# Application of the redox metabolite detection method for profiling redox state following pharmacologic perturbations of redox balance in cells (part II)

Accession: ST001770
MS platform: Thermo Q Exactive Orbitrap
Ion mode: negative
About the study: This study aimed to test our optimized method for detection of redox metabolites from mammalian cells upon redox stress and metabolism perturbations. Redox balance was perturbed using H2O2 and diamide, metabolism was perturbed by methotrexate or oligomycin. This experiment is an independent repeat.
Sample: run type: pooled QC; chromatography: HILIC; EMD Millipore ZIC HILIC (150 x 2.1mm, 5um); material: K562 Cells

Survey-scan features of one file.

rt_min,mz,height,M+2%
5.39,235.171,1.0e5,-
5.41,553.004,1.1e6,-
5.41,130.094,6.5e5,-
5.41,625.952,3.7e5,-
5.41,593.978,3.4e5,-
5.41,339.201,3.4e5,-
5.41,428.933,1.4e5,-
5.41,295.885,1.4e5,-
5.41,337.012,1.3e5,-
5.41,380.987,1.2e5,-
5.41,394.886,1.2e5,-
5.41,363.024,1.2e5,-
5.41,239.060,1.1e5,-
5.41,309.102,7.9e4,-
5.44,384.976,9.6e5,-
5.44,235.122,3.8e5,-
5.44,245.030,2.0e5,-
5.44,275.029,1.8e5,-
5.44,556.025,1.8e5,-
5.44,229.959,1.7e5,-
5.44,299.035,1.5e5,-
5.44,225.034,1.3e5,-
5.44,275.033,1.2e5,-
5.44,294.179,1.0e5,-
5.44,371.067,8.3e4,-
5.48,257.089,2.7e5,-
5.48,561.990,9.5e4,-
5.48,626.954,9.1e4,-
5.48,223.028,8.7e4,-
5.52,89.015,5.2e5,-
5.52,89.033,5.0e5,-
5.52,116.929,2.0e5,-
5.52,288.041,1.9e5,-
5.52,551.041,1.6e5,-
5.52,256.237,1.4e5,-
5.52,460.970,1.3e5,-
5.52,116.035,1.2e5,-
5.52,277.975,1.2e5,-
5.53,583.016,2.2e5,-
5.55,71.014,7.2e5,-
5.55,263.041,3.6e5,-
5.55,89.038,2.2e5,-
5.55,424.968,2.0e5,-
5.55,89.009,2.0e5,-
5.55,566.111,1.8e5,-
5.55,239.140,1.8e5,-
5.55,336.328,1.2e5,-
5.55,239.060,9.7e4,-
5.55,250.145,9.2e4,-
5.55,337.013,7.5e4,-
5.55,492.945,7.1e4,-
5.57,598.082,1.9e5,-
5.59,76.970,2.2e5,-
5.59,686.209,1.5e5,-
5.59,336.021,1.4e5,-
5.59,288.918,9.4e4,-
5.59,400.950,9.0e4,-
5.59,304.979,8.5e4,-
5.59,490.939,6.9e4,-
5.62,89.047,8.4e5,-
5.62,89.001,7.8e5,-
5.62,179.056,5.3e5,-
5.62,87.045,2.6e5,-
5.62,129.092,2.0e5,-
5.62,134.047,1.9e5,-
5.62,307.113,1.5e5,-
5.62,226.019,1.2e5,-
5.62,394.751,9.5e4,-
5.62,242.177,8.8e4,-
5.62,225.034,8.4e4,-
5.62,321.001,6.3e4,-
5.62,588.091,6.2e4,-
5.66,91.031,2.1e5,-
5.66,351.012,2.1e5,-
5.66,218.104,1.4e5,-
5.66,319.598,1.3e5,-
5.66,343.968,1.2e5,-
5.66,265.148,1.2e5,-
5.66,246.067,8.4e4,-
5.66,378.971,8.1e4,-
5.66,275.029,7.5e4,-
5.66,231.012,7.3e4,-
5.66,256.029,7.1e4,-
5.66,269.249,6.3e4,-
5.66,458.936,5.9e4,-
5.69,221.013,9.2e5,-
5.69,89.002,6.1e5,-
5.69,146.046,4.3e5,-
5.69,394.945,3.7e5,-
5.69,395.001,1.5e5,-
5.69,185.112,1.0e5,-
5.69,276.045,9.8e4,-
5.69,537.009,9.6e4,-
5.69,351.979,9.4e4,-
5.69,239.060,8.2e4,-
5.69,163.062,8.2e4,-
5.69,628.944,8.2e4,-
5.69,620.066,8.1e4,-
5.69,522.912,7.9e4,-
5.69,245.039,6.8e4,-
